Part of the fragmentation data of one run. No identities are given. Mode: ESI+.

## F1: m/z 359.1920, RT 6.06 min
100.076, 100.0;
168.063, 62.4;
133.098, 15.4;
116.068, 13.6;
154.041, 10.0;
201.864, 8.5;
71.087, 6.7;
140.027, 6.5;
117.099, 4.8;
282.106, 4.7;
88.033, 4.6;
128.031, 4.1;
201.094, 2.8;
73.073, 2.3

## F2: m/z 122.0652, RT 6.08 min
95.044, 100.0;
61.007, 86.7;
95.075, 64.7;
94.063, 33.4;
67.028, 29.1;
79.029, 24.9

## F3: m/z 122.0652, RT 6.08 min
95.042, 100.0;
94.038, 32.1;
81.066, 22.6;
67.029, 15.6;
79.057, 10.9;
67.052, 10.5;
68.034, 9.5;
107.068, 6.6;
65.037, 4.1

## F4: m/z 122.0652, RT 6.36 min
95.043, 100.0;
61.003, 90.7;
92.042, 40.6;
94.022, 38.3;
79.052, 30.4;
67.031, 18.2

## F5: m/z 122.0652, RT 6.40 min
61.008, 100.0;
67.029, 22.6;
95.036, 19.0

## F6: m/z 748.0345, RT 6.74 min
693.986, 100.0;
419.989, 40.3;
409.950, 35.4;
234.958, 24.6;
675.993, 21.6;
233.894, 17.2;
246.903, 15.6;
635.961, 11.5;
303.969, 9.9;
523.954, 6.2;
461.392, 5.2;
730.388, 3.8

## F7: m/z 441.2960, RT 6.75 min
121.051, 100.0;
143.025, 49.1;
143.085, 6.1;
121.147, 4.8

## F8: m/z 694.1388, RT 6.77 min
600.093, 100.0;
694.134, 43.7;
506.055, 23.6;
289.089, 17.5;
506.254, 6.7;
274.018, 6.6;
601.086, 4.5

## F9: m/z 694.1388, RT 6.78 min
506.049, 100.0;
600.088, 27.4;
514.522, 26.8;
107.960, 18.1;
430.015, 10.3;
600.654, 3.2;
507.387, 2.4

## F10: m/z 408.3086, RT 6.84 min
81.020, 100.0;
94.024, 44.9;
123.056, 17.9;
165.109, 5.8;
136.064, 5.3;
136.085, 2.9;
109.050, 2.6;
81.086, 2.0

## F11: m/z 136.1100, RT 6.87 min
136.108, 100.0;
121.083, 11.6

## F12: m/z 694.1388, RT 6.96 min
600.096, 100.0;
506.053, 96.1;
694.137, 41.9;
290.073, 20.7;
320.972, 14.6;
601.075, 6.5

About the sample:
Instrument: 6530A Q-TOF LC/MS
Preparation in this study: Standards analysed by LC-MS/MS on an Agilent 6530A Q-TOF with collision energies of 10, 20 and 30 eV.
Run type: standard
Study: Schizokinen and its analogues - MS2 - molecular networking
Keywords: Schizokinen derivatives MS2
